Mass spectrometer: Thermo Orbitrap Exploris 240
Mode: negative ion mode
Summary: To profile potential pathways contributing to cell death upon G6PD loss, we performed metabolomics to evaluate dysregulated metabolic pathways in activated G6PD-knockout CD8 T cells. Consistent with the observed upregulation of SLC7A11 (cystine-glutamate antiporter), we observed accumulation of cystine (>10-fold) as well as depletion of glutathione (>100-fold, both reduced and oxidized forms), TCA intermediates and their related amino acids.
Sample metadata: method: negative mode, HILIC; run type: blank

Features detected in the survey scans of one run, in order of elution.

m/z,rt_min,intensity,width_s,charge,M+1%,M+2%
255.240,4.09,6.7e4,16,-,-,-
165.041,4.09,6.0e4,17,-,-,-
313.078,4.09,4.4e4,12,-,-,-
469.284,4.09,3.8e4,10,-,-,-
529.305,4.09,3.6e4,17,-,-,-
142.917,4.09,3.2e4,15,-,-,-
223.028,4.09,2.9e4,14,-,-,-
365.236,4.09,2.4e4,9,-,-,-
72.993,4.09,2.0e4,41,-,-,-
342.301,4.09,1.8e4,15,-,-,-
140.986,4.09,1.5e4,10,-,-,-
293.016,4.09,1.5e4,7,-,-,-
121.016,4.09,1.5e4,29,-,-,-
196.011,4.09,1.5e4,7,-,-,-
273.065,4.09,1.4e4,9,-,-,-
229.038,4.09,1.4e4,12,-,-,-
317.091,4.09,1.2e4,6,-,-,-
263.916,4.09,1.2e4,8,-,-,-
453.289,4.09,1.2e4,9,-,-,-
393.156,4.09,1.1e4,14,-,-,-
370.332,4.09,9.9e3,15,-,-,-
188.951,4.09,9.9e3,6,-,-,-
557.336,4.09,9.5e3,14,-,-,-
202.073,4.09,7.8e3,7,-,-,-
349.166,4.09,6.6e3,5,-,-,-
182.009,4.09,6.2e3,16,-,-,-
277.145,4.09,6.1e3,14,-,-,-
83.025,4.11,8.4e4,12,-,-,-
281.249,4.11,8.2e4,35,1,24,-
135.971,4.11,6.6e4,19,-,-,-
331.267,4.11,6.5e4,9,-,-,-
221.082,4.11,6.1e4,6,-,-,-
321.211,4.11,4.9e4,9,-,-,-
297.153,4.11,4.6e4,10,-,-,-
314.270,4.11,4.1e4,23,1,21,-
253.218,4.11,4.0e4,15,-,-,-
286.239,4.11,4.0e4,14,-,-,-
179.989,4.11,3.4e4,18,-,-,-
94.005,4.11,3.3e4,28,-,-,-
277.181,4.11,3.1e4,7,-,-,-
185.012,4.11,3.0e4,8,-,-,-
213.964,4.11,2.6e4,12,-,-,-
236.166,4.11,2.3e4,6,-,-,-
141.021,4.11,2.2e4,32,-,-,-
244.985,4.11,2.1e4,43,-,-,-
409.263,4.11,1.9e4,8,-,-,-
573.331,4.11,1.9e4,15,-,-,-
279.233,4.11,1.8e4,28,-,-,-
513.310,4.11,1.7e4,13,-,-,-
117.019,4.11,1.6e4,16,-,-,-
307.191,4.11,1.4e4,8,-,-,-
222.991,4.11,1.4e4,14,-,-,-
77.969,4.11,1.3e4,19,-,-,-
267.233,4.11,1.2e4,12,-,-,-
184.061,4.11,1.1e4,8,-,-,-
287.017,4.11,1.1e4,7,-,-,-
341.269,4.11,1.1e4,12,-,-,-
216.041,4.11,9.3e3,38,-,-,-
135.945,4.11,8.2e3,16,-,-,-
248.080,4.13,8.0e4,7,2,21,-
221.155,4.13,7.9e4,5,-,-,-
137.987,4.13,5.6e4,7,-,-,-
329.153,4.13,4.1e4,5,-,-,-
164.035,4.13,3.5e4,6,-,-,-
220.147,4.13,3.4e4,6,-,-,-
315.158,4.13,3.1e4,5,-,-,-
356.171,4.13,2.9e4,5,-,-,-
188.905,4.13,2.5e4,24,-,-,-
355.150,4.13,2.3e4,5,-,-,-
449.150,4.13,2.1e4,5,-,-,-
173.045,4.13,2.0e4,13,-,-,-
225.186,4.13,1.6e4,6,-,-,-
248.114,4.13,1.3e4,5,-,-,-
194.988,4.13,1.2e4,45,-,-,-
160.015,4.13,1.2e4,26,-,-,-
225.056,4.13,1.1e4,7,-,-,-
195.066,4.13,1.1e4,7,-,-,-
200.050,4.15,8.1e4,3,-,-,-
225.008,4.15,7.8e4,5,-,-,-
182.027,4.15,7.1e4,5,-,-,-
139.021,4.15,6.8e4,5,-,-,-
281.139,4.15,6.8e4,5,-,-,-
189.113,4.15,6.5e4,7,-,-,-
213.077,4.15,5.3e4,6,-,-,-
215.092,4.15,5.0e4,6,-,-,-
311.223,4.15,5.0e4,5,-,-,-
257.139,4.15,4.9e4,6,-,-,-
187.061,4.15,4.9e4,6,-,-,-
327.181,4.15,4.5e4,6,-,-,-
99.008,4.15,4.2e4,5,-,-,-
163.040,4.15,4.2e4,5,-,-,-
286.130,4.15,3.7e4,5,-,-,-
452.411,4.15,3.7e4,5,-,-,-
179.035,4.15,3.6e4,7,-,-,-
151.040,4.15,3.0e4,6,-,-,-
255.197,4.15,3.0e4,6,-,-,-
149.024,4.15,2.9e4,5,-,-,-
211.097,4.15,2.9e4,6,-,-,-
240.160,4.15,2.8e4,6,-,-,-
324.181,4.15,2.8e4,5,-,-,-
424.379,4.15,2.7e4,3,-,-,-
295.228,4.15,2.4e4,6,-,-,-
229.108,4.15,2.4e4,6,-,-,-
287.223,4.15,2.3e4,6,-,-,-
283.228,4.15,2.3e4,5,-,-,-
201.077,4.15,2.2e4,7,-,-,-
155.071,4.15,2.2e4,7,-,-,-
239.129,4.15,2.2e4,7,-,-,-
197.082,4.15,2.1e4,7,-,-,-
384.312,4.15,2.0e4,3,-,-,-
257.212,4.15,2.0e4,6,-,-,-
194.082,4.15,1.9e4,8,-,-,-
183.139,4.15,1.9e4,6,-,-,-
179.071,4.15,1.8e4,7,-,-,-
259.119,4.15,1.8e4,6,-,-,-
196.098,4.15,1.8e4,5,-,-,-
285.244,4.15,1.8e4,6,-,-,-
227.716,4.15,1.7e4,22,-,-,-
136.026,4.15,1.7e4,12,-,-,-
273.135,4.15,1.7e4,5,-,-,-
197.154,4.15,1.6e4,6,-,-,-
183.066,4.15,1.5e4,11,-,-,-
308.186,4.15,1.5e4,5,-,-,-
167.071,4.15,1.5e4,7,-,-,-
267.160,4.15,1.4e4,5,-,-,-
225.150,4.15,1.4e4,8,-,-,-
245.139,4.15,1.4e4,6,-,-,-
277.129,4.15,1.4e4,6,-,-,-
243.087,4.15,1.3e4,6,-,-,-
191.108,4.15,1.3e4,10,-,-,-
225.092,4.15,1.3e4,5,-,-,-
180.030,4.15,1.3e4,5,-,-,-
189.077,4.15,1.3e4,8,-,-,-
186.077,4.15,1.3e4,8,-,-,-
256.155,4.15,1.2e4,7,-,-,-
227.082,4.15,1.2e4,49,-,-,-
145.051,4.15,1.1e4,14,-,-,-
217.072,4.15,1.1e4,7,-,-,-
231.087,4.15,1.1e4,5,-,-,-
175.097,4.15,1.1e4,7,-,-,-
313.165,4.15,1.1e4,6,-,-,-
181.087,4.15,1.1e4,7,-,-,-
127.040,4.15,1.1e4,7,-,-,-
212.093,4.15,1.0e4,5,-,-,-
136.015,4.15,1.0e4,7,-,-,-
187.097,4.17,8.6e4,6,-,-,-
185.118,4.17,7.7e4,6,-,-,-
213.149,4.17,7.5e4,5,-,-,-
209.093,4.17,7.4e4,5,-,-,-
313.238,4.17,6.7e4,5,-,-,-
209.154,4.17,6.5e4,5,-,-,-
285.207,4.17,6.1e4,5,-,-,-
227.129,4.17,5.4e4,6,-,-,-
187.134,4.17,4.6e4,6,-,-,-
201.113,4.17,4.5e4,5,-,-,-
163.076,4.17,4.0e4,5,-,-,-
315.254,4.17,3.9e4,5,-,-,-
227.165,4.17,3.9e4,5,-,-,-
241.181,4.17,3.9e4,5,-,-,-
131.071,4.17,3.7e4,6,-,-,-
243.196,4.17,3.7e4,5,-,-,-
141.092,4.17,3.6e4,5,-,-,-
241.144,4.17,3.3e4,6,-,-,-
283.191,4.17,3.1e4,5,-,-,-
165.056,4.17,3.1e4,4,-,-,-
215.165,4.17,3.0e4,6,-,-,-
127.076,4.17,2.9e4,4,-,-,-
243.124,4.17,2.9e4,6,-,-,-
229.144,4.17,2.7e4,6,-,-,-
215.129,4.17,2.6e4,6,-,-,-
159.103,4.17,2.6e4,5,-,-,-
169.123,4.17,2.6e4,6,-,-,-
224.165,4.17,2.5e4,5,-,-,-
169.087,4.17,2.3e4,8,-,-,-
295.118,4.17,2.3e4,6,-,-,-
201.149,4.17,2.2e4,5,-,-,-
153.056,4.17,2.0e4,5,-,-,-
227.092,4.17,1.9e4,10,-,-,-
183.102,4.17,1.9e4,8,-,-,-
257.176,4.17,1.9e4,8,-,-,-
223.145,4.17,1.8e4,5,-,-,-
229.181,4.17,1.8e4,5,-,-,-
159.066,4.17,1.8e4,7,-,-,-
155.108,4.17,1.7e4,5,-,-,-
208.934,4.17,1.7e4,20,-,-,-
268.155,4.17,1.7e4,5,-,-,-
243.160,4.17,1.6e4,7,-,-,-
88.004,4.17,1.5e4,13,-,-,-
197.118,4.17,1.5e4,5,-,-,-
203.129,4.17,1.3e4,5,-,-,-
198.077,4.17,1.3e4,6,-,-,-
241.108,4.17,1.2e4,10,-,-,-
209.082,4.17,1.2e4,5,-,-,-
177.092,4.17,1.2e4,10,-,-,-
217.108,4.17,9.7e3,8,-,-,-
283.119,4.19,6.6e4,7,-,-,-
319.116,4.19,2.7e4,7,-,-,-
157.087,4.19,2.1e4,20,-,-,-
242.176,4.19,1.9e4,10,-,-,-
133.087,4.19,1.5e4,13,-,-,-
